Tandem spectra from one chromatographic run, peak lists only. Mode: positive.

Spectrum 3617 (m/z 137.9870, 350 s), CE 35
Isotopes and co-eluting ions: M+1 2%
[78.9494 100] [114.9705 66] [55.9342 27] [96.9600 24] [137.9865 15] [81.0696 6]

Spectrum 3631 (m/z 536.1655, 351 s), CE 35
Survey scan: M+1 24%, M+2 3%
[255.0544 100] [417.1071 73] [211.0647 25] [381.0858 14] [270.0653 13] [399.0964 12] [297.0652 10] [253.0390 8] [194.0381 7] [126.0120 6]

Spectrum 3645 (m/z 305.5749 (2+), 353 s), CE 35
[88.0211 100] [134.0265 66] [358.0631 54] [149.6146 11] [126.0115 10] [209.0486 9] [149.6044 8] [149.6246 8] [223.0422 6] [181.0538 6]

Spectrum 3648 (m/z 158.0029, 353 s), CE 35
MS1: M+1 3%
[78.9967 100] [97.0073 82] [106.9916 56] [60.9862 23] [125.0022 21] [75.9351 7] [80.9448 6] [63.0019 5] [95.0852 4]

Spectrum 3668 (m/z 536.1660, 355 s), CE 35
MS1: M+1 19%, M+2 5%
[255.0544 100] [417.1071 65] [211.0647 27] [381.0857 14] [270.0655 13] [297.0650 10] [399.0962 10] [194.0381 10] [253.0387 7] [126.0120 7]

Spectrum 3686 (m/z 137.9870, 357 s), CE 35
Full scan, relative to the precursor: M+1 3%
[78.9494 100] [114.9705 71] [55.9342 28] [96.9600 26] [137.9865 15] [124.0601 7] [81.0696 6]

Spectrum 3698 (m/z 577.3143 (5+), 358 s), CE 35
[680.7131 100] [680.3788 89] [681.0475 63] [182.0811 34] [136.0755 27] [535.0502 27] [815.4601 24] [671.3820 22] [815.7947 22] [534.7997 22]

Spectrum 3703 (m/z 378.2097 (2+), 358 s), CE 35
[70.0651 100] [328.6739 57] [72.0807 43] [329.1753 24] [169.1335 23] [559.2866 21] [333.1920 20] [159.0916 18] [227.1028 16] [197.1284 15]

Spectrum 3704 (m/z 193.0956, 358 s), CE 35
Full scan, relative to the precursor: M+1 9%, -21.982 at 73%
[67.9460 100] [123.0459 94] [107.0489 94] [58.0648 86] [180.8503 83] [66.0452 82] [88.9446 74]

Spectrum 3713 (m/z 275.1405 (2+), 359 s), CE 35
[199.0915 100] [190.0863 81] [126.0913 21] [199.5930 14] [227.0703 11] [245.0809 11] [190.5877 10] [210.5995 9]

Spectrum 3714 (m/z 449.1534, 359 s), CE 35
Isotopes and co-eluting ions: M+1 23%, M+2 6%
[279.0451 100] [126.0912 32] [251.0503 22] [236.0395 22] [235.0556 6] [224.0395 6] [253.0659 6]

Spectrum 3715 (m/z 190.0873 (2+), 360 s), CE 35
[167.9766 100] [139.9818 83] [166.9804 77] [116.9658 76] [190.0859 72] [126.0910 69] [138.9856 58] [115.9697 56] [199.0911 53] [80.9447 43]

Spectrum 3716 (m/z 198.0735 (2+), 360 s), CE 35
[126.0910 100] [198.0721 85] [157.9895 38] [200.0363 25] [182.0259 15] [69.0332 14] [243.0423 11] [112.9758 9] [127.0943 7] [149.6099 7]

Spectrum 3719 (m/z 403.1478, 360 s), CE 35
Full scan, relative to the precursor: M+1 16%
[251.0504 100] [126.0910 60] [224.0396 19] [206.0288 9] [233.0877 7] [184.0082 6] [403.1459 6]

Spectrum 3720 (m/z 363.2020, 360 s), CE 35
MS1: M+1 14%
[193.0946 100] [126.0911 4]

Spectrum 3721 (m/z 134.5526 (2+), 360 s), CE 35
[178.2923 100] [56.9645 72] [123.0438 64] [45.0333 58] [178.2822 50] [79.0540 48] [91.0539 48] [107.0851 43] [132.0490 39] [126.0910 37]

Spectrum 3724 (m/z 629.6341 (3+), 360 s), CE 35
[629.6305 100] [120.0803 19] [322.1563 15] [422.1962 12] [457.7148 11] [386.6775 10] [826.3926 7] [294.1670 6] [431.2253 6] [679.3247 6]

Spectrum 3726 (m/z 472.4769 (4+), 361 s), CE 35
[120.0804 100] [531.2484 50] [457.7144 44] [468.2223 31] [531.7499 28] [422.1960 26] [467.9716 25] [458.2158 23] [468.4728 22] [392.2133 21]

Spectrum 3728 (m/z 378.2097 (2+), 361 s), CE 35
[70.0648 100] [329.1751 59] [72.0805 44] [169.1331 21] [560.2899 19] [159.0912 17] [329.6762 15] [71.0682 15] [333.1918 14] [227.1024 12]

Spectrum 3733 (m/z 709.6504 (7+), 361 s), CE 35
[709.6489 100] [129.1019 57] [810.5818 31] [810.7487 29] [810.9157 28] [830.9036 27] [106.0496 25] [831.4058 25] [655.9471 24] [661.5462 22]

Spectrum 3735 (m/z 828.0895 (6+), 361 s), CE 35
[828.0907 100] [129.1019 12] [831.4075 3] [830.9059 3] [226.1187 3] [240.1342 2] [936.4753 2] [213.0866 2] [935.9738 2] [769.6460 2]

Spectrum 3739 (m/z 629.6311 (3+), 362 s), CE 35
[629.6302 100] [149.6137 21] [120.0803 18] [322.1563 17] [149.6237 15] [149.6033 13] [422.1955 13] [386.6779 10] [457.7142 8] [149.6333 8]

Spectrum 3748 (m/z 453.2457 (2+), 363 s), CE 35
[120.0807 100] [233.1650 64] [645.3312 43] [86.0964 32] [261.1598 30] [445.2519 24] [453.2458 17] [646.3338 14] [574.2939 13] [175.1190 10]

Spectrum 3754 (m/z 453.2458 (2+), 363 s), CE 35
[120.0806 100] [233.1648 46] [86.0963 33] [646.3331 30] [234.1681 24] [261.1595 21] [121.0840 21] [645.3303 16] [445.2510 13] [262.1629 13]

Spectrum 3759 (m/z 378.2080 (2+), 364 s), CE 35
[70.0649 100] [328.6734 53] [72.0805 45] [169.1331 23] [329.1749 22] [559.2864 22] [333.1916 20] [159.0913 17] [227.1023 15] [197.1280 14]

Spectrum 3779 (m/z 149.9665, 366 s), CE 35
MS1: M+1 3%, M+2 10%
[42.0337 100] [78.9968 78] [122.0188 77] [99.0029 68] [91.0541 61] [45.0334 54] [108.0804 53] [97.0073 50] [132.0806 44] [107.0728 43]

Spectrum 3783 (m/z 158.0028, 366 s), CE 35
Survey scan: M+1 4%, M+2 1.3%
[78.9967 100] [97.0072 89] [106.9916 50] [60.9862 25] [125.0021 21] [75.9351 7] [80.9447 6] [116.9658 4]

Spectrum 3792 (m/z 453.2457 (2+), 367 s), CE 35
[255.0544 100] [120.0804 69] [356.1022 54] [233.1647 44] [374.1129 37] [645.3321 31] [86.0961 27] [149.6180 21] [270.0654 19] [149.6079 19]

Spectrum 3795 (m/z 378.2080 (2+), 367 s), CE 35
[70.0648 100] [328.6735 56] [72.0805 45] [329.1750 25] [169.1331 23] [333.1918 21] [559.2867 21] [197.1280 18] [159.0912 17] [227.1024 16]

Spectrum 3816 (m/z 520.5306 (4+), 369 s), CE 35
[618.3452 100] [618.8467 77] [182.0811 58] [444.9173 57] [445.2516 51] [136.0755 49] [604.3483 33] [619.3481 30] [239.1026 26] [604.8495 24]

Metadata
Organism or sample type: Homo sapiens
Acquired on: Thermo Orbitrap Fusion Lumos Tribrid
Time: day 28 after CAR T infusion
Method: reversed-phase positive
Material: bone marrow serum
Clinical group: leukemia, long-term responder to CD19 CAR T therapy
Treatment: CD19 CAR T cell therapy
Sample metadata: sample source: Bone marrow serum
Title: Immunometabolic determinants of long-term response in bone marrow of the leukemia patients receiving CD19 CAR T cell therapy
